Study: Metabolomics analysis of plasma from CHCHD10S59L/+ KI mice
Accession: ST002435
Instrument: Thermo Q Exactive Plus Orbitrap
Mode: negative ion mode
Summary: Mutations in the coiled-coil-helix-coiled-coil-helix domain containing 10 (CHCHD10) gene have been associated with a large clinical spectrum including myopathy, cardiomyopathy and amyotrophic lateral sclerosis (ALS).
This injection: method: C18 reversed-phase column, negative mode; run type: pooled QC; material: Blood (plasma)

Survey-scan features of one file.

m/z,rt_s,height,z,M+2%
377.006,53,3.2e5,-,-
465.794,53,3.1e5,-,-
301.045,53,3.0e5,-,-
532.926,53,2.9e5,-,-
334.851,53,2.2e5,-,-
239.034,53,2.0e5,-,-
507.881,53,2.0e5,-,-
286.081,53,1.8e5,-,-
381.812,53,6.5e5,-,-
191.019,53,5.8e5,-,-
383.967,53,5.3e5,-,-
316.854,53,5.2e5,-,-
394.847,53,5.0e5,-,-
179.019,53,4.9e5,-,-
237.025,53,4.9e5,-,-
440.027,53,4.7e5,-,-
234.901,53,4.7e5,-,-
399.095,53,4.6e5,-,-
368.835,53,4.3e5,-,-
294.977,53,4.2e5,-,-
289.034,53,3.9e5,-,-
254.989,53,3.7e5,-,-
218.932,53,3.3e5,-,-
426.794,53,3.3e5,-,-
292.961,53,3.1e5,-,-
296.895,53,2.8e5,-,-
372.082,53,2.7e5,-,-
242.960,53,2.7e5,-,-
470.925,53,1.9e5,-,-
231.863,53,1.8e5,-,-
257.055,53,1.8e5,-,-
185.022,53,1.7e5,-,-
318.896,53,1.7e5,-,-
303.921,54,1.1e6,-,-
136.917,54,9.7e5,-,-
149.008,54,9.3e5,-,-
305.918,54,8.0e5,-,-
319.812,54,7.9e5,-,-
230.858,54,6.2e5,-,-
228.861,54,6.1e5,-,-
321.809,54,5.5e5,-,-
410.820,54,5.5e5,-,-
348.820,54,5.2e5,-,-
292.859,54,5.1e5,-,-
332.846,54,4.8e5,-,-
339.898,54,4.4e5,-,-
331.055,54,4.3e5,-,-
350.817,54,4.0e5,-,-
350.966,54,3.8e5,-,-
334.992,54,3.4e5,-,-
256.877,54,3.4e5,-,-
403.794,54,3.4e5,-,-
341.895,54,3.3e5,-,-
191.985,54,3.2e5,-,-
286.820,54,3.0e5,-,-
205.962,54,2.9e5,-,-
306.836,54,2.7e5,-,-
438.011,54,2.6e5,-,-
364.794,54,2.3e5,-,-
268.984,54,2.3e5,-,-
244.835,54,2.2e5,-,-
335.980,54,2.1e5,-,-
378.982,54,2.0e5,-,-
174.886,54,1.8e5,-,-
305.817,54,1.8e5,-,-
304.791,54,1.8e5,-,-
403.896,54,1.8e5,-,-
316.982,54,1.8e5,-,-
401.898,54,1.7e5,-,-
286.843,54,1.6e5,-,-
212.887,54,9.6e5,-,-
189.988,54,9.1e5,-,-
292.073,54,7.2e5,-,-
353.037,54,4.9e5,-,-
150.886,54,4.3e5,-,-
168.857,54,3.5e5,-,-
221.863,54,3.5e5,-,-
166.860,54,3.1e5,-,-
211.970,54,2.9e5,-,-
258.892,54,2.8e5,-,-
341.794,54,2.8e5,-,-
190.861,54,2.3e5,-,-
246.832,54,2.2e5,-,-
366.791,54,2.0e5,-,-
270.846,54,1.8e5,-,-
256.895,54,5.5e5,-,-
112.895,54,5.2e5,-,-
152.883,54,3.9e5,-,-
188.865,54,3.3e5,-,-
256.059,54,2.9e5,-,-
225.828,54,2.6e5,-,-
224.978,54,2.4e5,-,-
272.843,54,1.9e5,-,-
228.965,54,1.6e5,-,-
291.990,54,1.6e5,-,-
219.866,54,3.8e5,-,-
270.932,54,3.2e5,-,-
317.009,54,2.9e5,-,-
201.965,54,2.4e5,-,-
349.995,54,2.2e5,-,-
